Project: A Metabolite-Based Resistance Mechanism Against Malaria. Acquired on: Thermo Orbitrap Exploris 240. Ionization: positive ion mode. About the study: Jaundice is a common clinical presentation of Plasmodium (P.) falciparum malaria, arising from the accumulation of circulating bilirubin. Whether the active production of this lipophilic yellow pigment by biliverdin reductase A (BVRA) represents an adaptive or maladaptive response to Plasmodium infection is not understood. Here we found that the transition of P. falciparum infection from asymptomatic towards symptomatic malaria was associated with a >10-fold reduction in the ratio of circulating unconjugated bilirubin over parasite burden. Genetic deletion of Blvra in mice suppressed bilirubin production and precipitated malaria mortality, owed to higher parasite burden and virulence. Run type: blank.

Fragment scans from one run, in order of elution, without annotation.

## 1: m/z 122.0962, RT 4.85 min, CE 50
	76.9935 ... 76
	83.0752 ... 70
	122.0962 ... 999

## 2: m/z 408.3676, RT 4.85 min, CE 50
	54.5362 ... 897
	73.5707 ... 834
	125.2051 ... 821
	131.5963 ... 838
	153.1189 ... 999
	194.7953 ... 909
	226.0959 ... 948

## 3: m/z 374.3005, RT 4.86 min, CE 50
	198.6957 ... 999
	234.6820 ... 900

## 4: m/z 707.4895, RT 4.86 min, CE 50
	94.5491 ... 852
	99.6837 ... 999
	135.7984 ... 869
	219.0358 ... 972

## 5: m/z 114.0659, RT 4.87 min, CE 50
	44.0495 ... 999
	114.0661 ... 861

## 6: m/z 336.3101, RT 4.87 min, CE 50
	68.3388 ... 813
	79.0590 ... 855
	94.2082 ... 999
	107.9690 ... 858
	135.2932 ... 887
	310.6562 ... 855

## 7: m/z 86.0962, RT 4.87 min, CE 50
	44.0494 ... 826
	86.0966 ... 999

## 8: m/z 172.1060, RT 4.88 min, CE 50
	109.0742 ... 95
	126.1008 ... 999

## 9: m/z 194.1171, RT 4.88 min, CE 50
	45.0677 ... 268
	64.9425 ... 331
	107.0492 ... 342
	135.0444 ... 999
	189.7726 ... 253
	194.1176 ... 840

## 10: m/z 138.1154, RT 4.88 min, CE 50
	41.2451 ... 199
	54.1996 ... 238
	60.1869 ... 251
	69.7566 ... 233
	91.1070 ... 999
	92.1106 ... 408
	116.2245 ... 242

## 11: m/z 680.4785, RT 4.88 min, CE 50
	94.6581 ... 894
	100.6303 ... 999
	268.2634 ... 901
	659.7222 ... 880

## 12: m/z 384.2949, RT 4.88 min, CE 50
	61.5726 ... 928
	67.4027 ... 991
	80.6418 ... 999
	86.9609 ... 898
	101.2661 ... 888
	136.5094 ... 926
	159.2975 ... 846
	213.7019 ... 902
